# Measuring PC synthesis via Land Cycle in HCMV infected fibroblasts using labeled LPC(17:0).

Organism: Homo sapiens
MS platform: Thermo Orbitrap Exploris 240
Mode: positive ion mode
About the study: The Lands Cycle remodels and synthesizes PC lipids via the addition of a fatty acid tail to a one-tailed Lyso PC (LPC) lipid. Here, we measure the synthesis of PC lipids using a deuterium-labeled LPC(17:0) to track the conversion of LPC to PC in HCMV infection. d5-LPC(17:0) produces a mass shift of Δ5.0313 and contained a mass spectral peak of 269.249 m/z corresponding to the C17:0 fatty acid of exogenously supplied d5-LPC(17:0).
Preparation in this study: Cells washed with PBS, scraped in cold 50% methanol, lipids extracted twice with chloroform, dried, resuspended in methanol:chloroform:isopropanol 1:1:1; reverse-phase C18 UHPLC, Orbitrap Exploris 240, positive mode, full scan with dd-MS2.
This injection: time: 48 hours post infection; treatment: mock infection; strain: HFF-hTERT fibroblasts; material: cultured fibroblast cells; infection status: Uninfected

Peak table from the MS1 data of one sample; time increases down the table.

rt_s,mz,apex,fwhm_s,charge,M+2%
308,418.3141,7.9e4,7,-,-
308,441.2801,7.4e4,7,-,-
308,467.2766,6.5e4,7,-,-
308,356.2841,5.4e4,5,-,-
308,623.5185,4.8e4,9,-,-
308,608.5222,4.7e4,6,-,-
308,489.2582,4.5e4,5,-,-
309,546.3528,3.6e5,9,1,-
309,257.2475,2.7e5,7,1,-
309,683.5425,2.7e5,7,1,-
309,397.3311,2.4e5,14,1,-
309,239.2369,2.0e5,7,1,-
309,357.2807,1.7e5,7,1,-
309,373.3107,1.1e5,7,1,88
309,686.5406,8.9e4,6,-,-
309,393.2783,7.0e4,7,-,-
309,421.2536,6.0e4,6,-,-
309,688.4542,4.9e4,12,-,-
309,221.2263,4.5e4,6,-,-
310,415.2366,1.1e5,7,-,-
310,563.5507,9.4e4,4,-,-
310,752.5063,9.3e4,7,1,-
310,421.3094,9.0e4,6,-,-
310,483.2239,7.5e4,7,-,-
310,634.5378,7.0e4,4,-,-
310,602.3815,7.0e4,9,-,-
310,273.2212,5.5e4,18,-,-
310,538.5383,4.6e4,6,-,-
311,304.2609,3.7e5,7,1,-
311,642.5147,1.2e5,7,-,-
311,247.2420,9.4e4,7,-,-
311,702.4699,9.0e4,14,-,-
311,682.4650,8.5e4,10,-,-
311,420.3448,6.4e4,21,-,-
311,701.4573,4.6e4,15,-,-
312,372.3472,1.3e5,14,-,-
312,285.2212,6.7e4,7,-,-
312,536.3347,4.6e4,4,-,-
313,265.2525,2.9e5,8,1,-
313,680.4490,2.4e5,7,1,-
313,537.5351,1.1e5,7,-,-
313,565.5663,7.3e4,7,1,-
313,594.3762,6.2e4,17,-,-
313,649.4263,5.2e4,8,-,-
313,550.3866,3.2e5,7,1,-
313,598.4885,1.1e5,5,-,-
313,560.4151,7.6e4,4,-,-
313,416.3733,7.0e4,10,-,-
313,703.4734,5.1e4,12,-,-
313,621.3102,4.8e4,3,-,-
314,343.1692,7.8e4,10,-,-
314,427.1727,6.3e4,49,-,-
315,704.4855,2.9e5,12,1,13
315,286.3014,1.3e5,16,-,-
315,258.2700,1.1e5,5,-,-
315,554.4624,6.6e4,7,-,-
315,314.3052,6.5e4,7,-,-
316,504.4045,5.4e4,13,-,-
317,270.2790,1.6e5,12,-,-
317,725.5201,6.8e4,7,-,-
317,448.2693,6.1e4,29,-,-
318,726.4910,1.1e5,7,1,-
318,708.4809,6.0e4,9,1,-
318,664.4545,2.0e5,13,1,-
318,706.4647,1.5e5,7,1,-
318,703.5072,1.0e5,3,2,-
318,408.3683,7.6e4,7,-,-
319,391.3418,4.5e5,6,1,-
319,696.4804,2.9e5,7,1,13
319,681.4938,6.7e4,7,2,-
319,510.4363,4.9e4,7,-,-
319,379.2819,4.7e4,9,-,-
320,466.3291,1.4e5,7,1,-
320,439.3203,1.0e5,7,-,-
320,539.5509,1.0e5,35,1,-
320,273.0909,8.5e4,6,-,-
320,622.5149,7.8e4,22,-,-
320,703.5379,7.7e4,11,1,-
320,383.3129,7.4e4,6,-,-
320,492.4620,7.3e4,4,-,-
320,488.3111,5.7e4,7,-,-
321,678.4698,4.5e5,12,1,12
321,258.2700,1.2e5,4,-,-
321,659.4812,1.1e5,5,2,-
321,575.3551,1.0e5,5,1,-
321,714.4698,8.9e4,7,1,-
321,654.4939,7.4e4,5,-,-
321,716.4856,5.0e4,10,-,-
322,570.3998,1.9e5,5,1,-
322,487.4468,1.9e5,5,1,-
322,637.4682,1.1e5,6,2,-
322,674.4835,9.2e4,4,-,-
322,510.2929,5.5e4,7,-,-
322,378.3090,4.6e4,3,-,-
322,628.1944,2.9e5,5,1,28
322,483.3467,1.2e5,31,-,-
322,355.0699,1.1e5,8,1,-
322,606.4680,7.9e4,5,2,-
322,429.0887,6.7e4,13,-,-
323,615.4548,1.9e5,4,2,-
